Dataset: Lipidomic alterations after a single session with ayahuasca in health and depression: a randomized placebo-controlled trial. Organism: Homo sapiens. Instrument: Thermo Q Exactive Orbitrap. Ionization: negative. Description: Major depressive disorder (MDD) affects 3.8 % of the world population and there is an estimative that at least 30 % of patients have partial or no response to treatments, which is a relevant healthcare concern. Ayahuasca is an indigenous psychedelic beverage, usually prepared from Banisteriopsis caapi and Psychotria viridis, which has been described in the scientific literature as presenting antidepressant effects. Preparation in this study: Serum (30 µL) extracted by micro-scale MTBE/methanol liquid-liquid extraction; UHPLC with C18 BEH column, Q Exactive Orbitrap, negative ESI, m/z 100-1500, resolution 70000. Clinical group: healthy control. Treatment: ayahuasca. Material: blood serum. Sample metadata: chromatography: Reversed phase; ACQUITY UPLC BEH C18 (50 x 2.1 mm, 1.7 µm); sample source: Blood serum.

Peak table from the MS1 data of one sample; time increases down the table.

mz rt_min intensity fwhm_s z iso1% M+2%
217.0349 0.20 6.6e4 10 - - -
172.9654 0.21 8.8e4 8 - - -
225.1133 0.21 8.3e4 51 - - -
431.2281 0.21 7.6e4 7 - - -
272.8954 0.21 7.4e4 10 - - -
472.8071 0.21 7.2e4 7 - - -
454.9807 0.21 7.2e4 11 - - -
208.9260 0.23 1.9e5 7 - - -
229.0716 0.23 9.7e4 12 - - -
221.8004 0.23 9.3e4 22 - - -
532.8886 0.23 7.3e4 9 - - -
490.9572 0.23 6.7e4 16 - - -
169.0506 0.23 6.4e4 8 - - -
208.9245 0.24 2.2e5 11 - - -
232.9126 0.24 1.2e5 9 - - -
183.0047 0.24 8.7e4 11 - - -
147.9465 0.24 8.1e4 7 - - -
117.0557 0.24 8.1e4 23 - - -
115.0036 0.24 6.2e4 7 - - -
212.8347 0.25 1.2e5 17 - - -
127.8973 0.25 1.0e5 37 - - -
334.8634 0.25 9.5e4 13 - - -
195.9059 0.25 8.2e4 15 - - -
125.9000 0.26 1.8e5 15 - - -
412.8405 0.26 1.1e5 12 - - -
403.1968 0.26 8.9e4 12 - - -
363.0427 0.26 6.9e4 5 - - -
154.0146 0.28 7.5e4 6 - - -
375.1661 0.28 7.2e4 12 - - -
271.8981 0.29 1.1e5 17 - - -
286.8986 0.30 1.2e5 16 - - -
360.9485 0.30 1.2e5 26 - - -
574.8033 0.30 8.1e4 5 - - -
564.9943 0.30 7.4e4 13 - - -
552.7663 0.31 1.2e5 23 - - -
213.1132 0.31 7.7e4 17 - - -
219.0072 0.31 7.3e4 12 - - -
182.0458 0.31 6.6e4 7 - - -
214.8327 0.32 1.5e5 21 3 53 -
410.8172 0.32 7.0e4 23 - - -
286.7820 0.32 6.4e4 9 - - -
504.8306 0.34 9.0e4 19 - - -
350.8725 0.34 8.0e4 21 - - -
245.0665 0.34 7.7e4 9 - - -
347.8781 0.35 3.6e5 22 - - -
572.8053 0.35 2.0e5 30 - - -
208.9449 0.35 1.3e5 5 - - -
131.0349 0.35 7.9e4 14 - - -
503.0306 0.35 7.9e4 18 - - -
315.1810 0.35 6.8e4 3 - - -
502.8333 0.36 1.5e5 20 - - -
172.9500 0.36 1.1e5 23 - - -
136.9359 0.36 1.1e5 26 - - -
690.7107 0.36 8.8e4 17 - - -
273.0983 0.36 7.7e4 8 - - -
388.8792 0.36 7.7e4 11 - - -
339.2902 0.36 7.7e4 17 - - -
532.8887 0.36 6.4e4 4 - - -
414.8708 0.37 3.4e5 22 1 26 -
688.7133 0.37 1.3e5 18 - - -
484.9132 0.37 8.1e4 6 - - -
116.9345 0.37 7.4e4 24 - - -
225.7959 0.37 7.2e4 9 - - -
208.0980 0.37 6.5e4 7 - - -
426.8526 0.38 3.0e5 21 1 25 -
408.9330 0.38 1.3e5 25 - - -
598.8212 0.38 1.3e5 20 - - -
243.0874 0.38 7.3e4 9 - - -
610.7893 0.39 9.3e4 24 - - -
628.7465 0.41 2.8e5 17 - - -
412.8245 0.41 2.3e5 29 - - -
490.8513 0.41 2.2e5 18 1 33 53
358.9516 0.41 2.1e5 24 - - -
432.9879 0.41 1.0e5 26 - - -
145.0870 0.41 9.2e4 37 - - -
568.8281 0.41 8.9e4 16 - - -
122.0329 0.41 7.7e4 26 - - -
766.6898 0.41 7.5e4 21 - - -
364.9853 0.41 7.1e4 9 - - -
550.7689 0.42 2.9e5 24 - - -
237.9503 0.42 2.0e5 23 - - -
494.8278 0.42 1.2e5 27 - - -
353.8567 0.42 8.8e4 10 - - -
523.8403 0.42 8.7e4 10 - - -
298.9662 0.42 7.4e4 17 - - -
236.9531 0.43 2.8e5 21 1 25 -
425.8556 0.43 1.6e5 20 - - -
394.9034 0.43 7.8e4 18 - - -
343.1760 0.43 7.6e4 16 - - -
413.8735 0.44 1.8e5 17 - - -
415.2334 0.44 6.5e4 16 - - -
315.9351 0.46 1.2e5 17 - - -
370.9229 0.46 1.1e5 25 - - -
550.8598 0.46 9.4e4 20 - - -
689.7125 0.46 9.3e4 12 - - -
471.8825 0.47 1.4e5 13 - - -
629.7458 0.47 1.2e5 20 - - -
113.0608 0.47 7.6e4 22 - - -
378.9407 0.47 6.8e4 20 - - -
154.0146 0.47 6.2e4 5 - - -
406.9361 0.48 2.3e5 21 - - -
450.8432 0.48 1.3e5 17 - - -
329.1606 0.48 9.3e4 22 - - -
210.9393 0.48 8.2e4 6 - - -
316.8859 0.48 7.7e4 12 - - -
147.9465 0.48 6.6e4 10 - - -
393.9041 0.49 3.7e5 15 - - -
172.9656 0.49 1.2e5 23 - - -
529.8520 0.49 8.4e4 15 - - -
387.2025 0.49 7.4e4 22 - - -
216.0087 0.49 6.6e4 9 - - -
449.8455 0.50 1.5e5 16 - - -
551.7684 0.50 1.4e5 23 - - -
394.8632 0.50 1.2e5 10 - - -
472.8418 0.52 7.5e4 7 - - -
625.8399 0.52 6.8e4 14 - - -
375.8940 0.53 1.9e5 21 - - -
125.9001 0.53 1.4e5 13 - - -
172.9504 0.53 1.0e5 19 - - -
221.8005 0.53 8.1e4 10 - - -
376.9439 0.54 1.5e5 18 - - -
230.9347 0.54 1.1e5 12 - - -
573.8049 0.54 8.1e4 25 - - -
413.8240 0.54 7.4e4 17 - - -
574.8035 0.54 7.2e4 16 - - -
547.8630 0.55 2.4e5 12 1 40 -
451.8749 0.55 2.2e5 15 1 45 29
188.8975 0.55 1.9e5 15 - - -
190.8946 0.55 1.2e5 16 - - -
436.8584 0.55 9.5e4 27 - - -
433.9551 0.57 1.6e5 15 - - -
458.0101 0.57 1.2e5 16 - - -
296.9199 0.57 9.2e4 17 - - -
356.9766 0.58 1.4e5 17 - - -
452.0722 0.58 8.4e4 14 - - -
385.9704 0.59 1.7e5 16 1 31 -
357.9745 0.59 7.9e4 13 - - -
512.8385 0.60 1.6e5 26 - - -
278.0005 0.61 4.0e5 16 - - -
113.0608 0.61 6.4e4 7 - - -
307.9931 0.63 2.9e5 18 - - -
130.9921 0.63 2.6e5 10 - - -
125.9001 0.63 1.4e5 12 - - -
141.0109 0.63 1.3e5 5 - - -
543.2846 0.63 8.4e4 7 - - -
125.0431 0.63 8.2e4 15 - - -
390.3122 0.63 7.3e4 14 - - -
435.8608 0.64 1.4e5 28 - - -
546.2592 0.64 1.3e5 13 - - -
470.8281 0.64 9.6e4 26 - - -
116.0798 0.65 6.5e4 7 - - -
617.7370 0.66 3.3e5 4 2 49 -
696.7717 0.66 1.7e5 4 2 76 -
474.8537 0.66 1.5e5 12 1 32 -
332.8840 0.66 1.1e5 26 - - -
256.9580 0.66 9.2e4 9 - - -
255.9603 0.66 8.7e4 10 - - -
194.9398 0.66 7.8e4 17 - - -
534.8204 0.66 6.8e4 8 - - -
470.2800 0.66 6.4e4 7 - - -
238.0775 0.68 2.5e5 4 2 27 -
414.8868 0.68 2.2e5 11 - - -
224.0619 0.68 1.7e5 6 - - -
418.9129 0.68 7.9e4 4 - - -
297.0080 0.68 7.4e4 4 - - -
523.7257 0.68 6.9e4 4 - - -
154.9951 0.68 6.5e4 10 - - -
336.9097 0.69 1.2e5 9 - - -
376.8915 0.69 1.1e5 16 - - -
276.9430 0.69 1.1e5 7 - - -
316.9253 0.69 1.0e5 23 - - -
143.9913 0.69 9.8e4 9 - - -
654.8080 0.69 8.4e4 25 - - -
254.6230 0.69 7.3e4 4 - - -
209.9690 0.70 3.0e5 11 - - -
396.9308 0.70 2.3e5 10 - - -
314.8733 0.70 7.4e4 18 - - -
255.6308 0.71 1.6e5 3 - - -
240.9454 0.71 6.9e4 7 - - -
519.2401 0.73 1.1e5 28 - - -
165.0053 0.74 2.2e5 6 - - -
146.9083 0.74 9.9e4 4 - - -
332.8591 0.74 8.7e4 4 - - -
259.1552 0.74 7.2e4 53 - - -
403.1965 0.74 6.7e4 4 - - -
270.7981 0.75 3.5e5 4 - - -
195.9998 0.75 3.1e5 3 - - -
136.8631 0.75 2.8e5 6 - - -
425.0532 0.75 2.8e5 5 - - -
383.1537 0.75 2.4e5 4 - - -
181.0004 0.75 2.1e5 5 - - -
129.0193 0.75 2.0e5 6 - - -
191.0197 0.75 2.0e5 3 - - -
281.9734 0.75 1.9e5 7 - - -
217.1081 0.75 1.5e5 10 - - -
350.7764 0.75 1.4e5 4 - - -
133.0142 0.75 1.4e5 3 - - -
468.6904 0.75 1.4e5 4 - - -
328.7565 0.75 1.4e5 4 - - -
153.0193 0.75 1.4e5 3 - - -
194.9554 0.75 1.2e5 5 - - -
427.0497 0.75 1.2e5 5 - - -
323.0211 0.75 1.2e5 4 - - -
217.0717 0.75 1.1e5 3 - - -
503.0310 0.75 1.1e5 3 - - -
354.7703 0.75 1.0e5 4 - - -
260.8732 0.75 1.0e5 5 - - -
227.9973 0.75 8.1e4 4 - - -
205.0717 0.75 7.9e4 3 - - -
408.7344 0.75 7.7e4 3 - - -
133.9917 0.75 7.5e4 3 - - -
345.1555 0.75 7.0e4 16 - - -
225.1496 0.75 6.5e4 7 - - -
289.1293 0.75 6.5e4 4 - - -
266.8039 0.76 3.8e5 4 - - -
136.8916 0.76 3.6e5 3 - - -
236.8563 0.76 3.5e5 4 - - -
132.9543 0.76 3.4e5 4 - - -
152.8837 0.76 3.4e5 4 - - -
150.8866 0.76 3.4e5 4 - - -
169.8340 0.76 2.9e5 4 - - -
174.9373 0.76 2.8e5 3 - - -
245.0487 0.76 2.7e5 5 - - -
245.1029 0.76 2.5e5 4 - - -
292.8180 0.76 2.4e5 4 - - -
202.9970 0.76 2.3e5 4 - - -
189.0405 0.76 2.3e5 4 - - -
255.0875 0.76 2.2e5 4 - - -
216.9094 0.76 2.0e5 3 - - -
352.7733 0.76 1.8e5 4 - - -
188.0064 0.76 1.7e5 4 - - -
231.0873 0.76 1.7e5 4 - - -
171.8316 0.76 1.7e5 4 - - -
437.1452 0.76 1.5e5 3 - - -
257.1032 0.76 1.5e5 5 - - -
212.8773 0.76 1.5e5 3 - - -
413.2004 0.76 1.3e5 4 - - -
115.0037 0.76 1.3e5 4 - - -
203.0562 0.76 1.2e5 5 - - -
384.7183 0.76 1.2e5 3 - - -
244.9655 0.76 1.2e5 3 - - -
154.8807 0.76 1.2e5 3 - - -
410.7321 0.76 1.1e5 4 - - -
470.6877 0.76 1.1e5 3 - - -
287.1137 0.76 1.0e5 7 - - -
526.6492 0.76 9.9e4 3 - - -
204.9940 0.76 9.4e4 3 - - -
203.0925 0.76 9.4e4 12 - - -
245.0665 0.76 8.0e4 7 - - -
490.9573 0.76 8.0e4 3 - - -
297.1706 0.76 7.5e4 4 - - -
431.2284 0.76 6.9e4 12 - - -
259.0282 0.76 6.8e4 3 - - -
327.2539 0.76 6.5e4 14 - - -
192.9585 0.77 4.1e5 5 - - -
176.9006 0.77 2.9e5 5 - - -
156.9156 0.77 2.6e5 4 - - -
167.8366 0.77 2.5e5 4 - - -
131.0350 0.77 2.5e5 5 - - -
147.0299 0.77 2.4e5 4 - - -
294.8149 0.77 2.4e5 4 - - -
263.1037 0.77 2.2e5 3 - - -
326.7594 0.77 2.2e5 3 - - -
258.9162 0.77 1.8e5 4 - - -
201.0767 0.77 1.7e5 7 - - -
220.9413 0.77 1.7e5 4 - - -
215.1287 0.77 1.6e5 7 - - -
355.0349 0.77 1.4e5 4 - - -
227.0925 0.77 1.4e5 4 - - -
273.1341 0.77 1.4e5 5 - - -
168.9140 0.77 1.3e5 3 - - -
225.0627 0.77 1.3e5 4 - - -
135.8947 0.77 1.2e5 3 - - -
318.8319 0.77 1.2e5 3 - - -
273.0981 0.77 1.2e5 6 - - -
175.0246 0.77 1.2e5 4 - - -
195.0523 0.77 1.1e5 3 - - -
272.7950 0.77 1.1e5 3 - - -
212.8393 0.77 1.1e5 3 - - -
222.9384 0.77 1.1e5 4 - - -
357.0076 0.77 1.0e5 4 - - -
175.0611 0.77 9.7e4 4 - - -
528.6464 0.77 9.7e4 3 - - -
386.7153 0.77 9.2e4 3 - - -
253.1445 0.77 9.1e4 25 - - -
217.0174 0.77 8.1e4 4 - - -
255.1603 0.77 6.8e4 13 - - -
219.0510 0.77 6.8e4 4 - - -
153.0921 0.77 6.6e4 5 - - -
178.9631 0.79 3.2e5 8 - - -
182.0320 0.79 2.9e5 5 - - -
397.2052 0.79 2.6e5 4 - - -
165.0193 0.79 2.3e5 5 - - -
171.0662 0.79 1.7e5 5 - - -
230.9164 0.79 1.7e5 6 - - -
198.9756 0.79 1.6e5 6 - - -
445.2080 0.79 1.4e5 5 - - -
229.1081 0.79 1.2e5 9 - - -
301.1292 0.79 1.2e5 7 - - -
181.0507 0.79 1.1e5 5 - - -
257.1759 0.79 1.0e5 5 - - -
369.1740 0.79 9.5e4 4 - - -
141.0109 0.80 3.8e5 4 - - -
380.0326 0.80 3.1e5 12 - - -
315.1450 0.80 2.2e5 6 - - -
269.9012 0.80 1.9e5 9 - - -
267.1239 0.80 1.8e5 4 - - -
290.8834 0.80 1.8e5 4 - - -
350.8499 0.80 1.3e5 4 - - -
414.8715 0.80 1.3e5 4 - - -
330.9558 0.81 2.9e5 3 - - -
271.9847 0.81 2.9e5 3 - - -
282.9481 0.81 2.1e5 5 - - -
140.9720 0.81 2.0e5 3 - - -
137.0356 0.81 1.5e5 4 - - -
140.9128 0.81 1.4e5 10 - - -
362.9817 0.81 1.1e5 4 - - -
142.9097 0.81 9.9e4 19 - - -
372.8861 0.81 9.8e4 12 - - -
331.1764 0.81 6.7e4 36 - - -
303.1450 0.81 6.4e4 34 - - -
186.1136 0.82 1.0e5 12 - - -
145.0869 0.82 9.6e4 43 - - -
103.0401 0.82 6.8e4 13 - - -
255.1029 0.84 1.8e5 4 - - -
291.0077 0.84 1.7e5 32 - - -
117.0558 0.84 1.2e5 14 - - -
209.9690 0.85 3.9e5 8 - - -
141.0623 0.85 2.3e5 10 - - -
147.9629 0.85 1.5e5 7 - - -
263.0124 0.85 1.0e5 35 - - -
149.0607 0.85 9.4e4 22 - - -
176.9837 0.85 8.4e4 24 - - -
172.1061 0.85 8.4e4 10 - - -
172.9651 0.85 8.4e4 6 - - -
401.2180 0.85 8.3e4 34 - - -
309.1710 0.85 7.9e4 4 - - -
358.9454 0.86 2.8e5 29 - - -
144.0276 0.86 2.1e5 4 - - -
140.9731 0.86 2.0e5 3 - - -
146.0459 0.86 1.9e5 7 - - -
242.1763 0.86 1.7e5 7 - - -
311.1401 0.86 1.3e5 5 - - -
146.9712 0.86 1.2e5 6 - - -
534.8201 0.86 1.0e5 38 - - -
163.0764 0.86 9.4e4 7 - - -
329.2331 0.86 8.8e4 9 - - -
449.0975 0.86 8.7e4 30 - - -
300.0095 0.86 8.4e4 4 - - -
214.8329 0.86 6.3e4 12 - - -
375.1787 0.87 2.4e5 4 - - -
221.1545 0.87 1.2e5 4 - - -
181.0094 0.87 1.2e5 35 - - -
146.9599 0.87 1.2e5 8 - - -
373.0103 0.87 1.1e5 6 - - -
416.8841 0.87 9.4e4 10 - - -
388.0295 0.87 8.1e4 21 - - -
352.9288 0.87 7.5e4 34 - - -
141.0112 0.88 4.0e5 13 - - -
269.1313 0.88 2.8e5 4 - - -
236.1053 0.88 2.0e5 4 - - -
449.1500 0.88 1.1e5 4 - - -
378.1531 0.88 9.1e4 4 - - -
396.1457 0.88 6.4e4 6 - - -
312.1721 0.90 1.7e5 5 - - -
246.9942 0.90 1.1e5 18 - - -
300.9121 0.90 9.8e4 38 - - -
299.1498 0.90 8.1e4 76 - - -
392.9053 0.91 3.8e5 9 - - -
293.8910 0.91 3.0e5 11 - - -
265.1480 0.91 2.9e5 4 - - -
474.8538 0.91 2.5e5 9 - - -
478.9338 0.91 1.9e5 30 - - -
151.0260 0.91 1.5e5 4 - - -
352.9487 0.91 1.3e5 9 - - -
337.9645 0.91 8.8e4 12 - - -
315.1811 0.91 6.5e4 10 - - -
434.8612 0.92 3.8e5 10 1 35 24
274.9717 0.92 3.7e5 65 - - -
239.1289 0.92 2.1e5 10 - - -
213.0257 0.92 1.9e5 55 - - -
376.1015 0.92 1.8e5 4 - - -
316.9243 0.92 1.5e5 130 - - -
572.8049 0.92 1.2e5 9 - - -
396.8763 0.92 1.2e5 41 - - -
243.1713 0.92 1.2e5 4 - - -
494.8280 0.92 9.6e4 7 - - -
334.9928 0.92 9.6e4 10 - - -
456.8428 0.92 9.3e4 15 - - -
172.9500 0.92 9.2e4 39 - - -
474.9080 0.92 8.0e4 43 - - -
257.0519 0.92 7.2e4 13 - - -
399.0400 0.92 7.0e4 5 - - -
275.9711 0.92 7.0e4 10 - - -
818.5832 0.92 6.5e4 37 - - -
616.8231 0.92 6.4e4 23 - - -
418.9671 0.93 2.0e5 29 - - -
482.1491 0.93 1.3e5 4 - - -
654.8081 0.93 9.1e4 35 - - -
398.9275 0.93 8.7e4 10 - - -
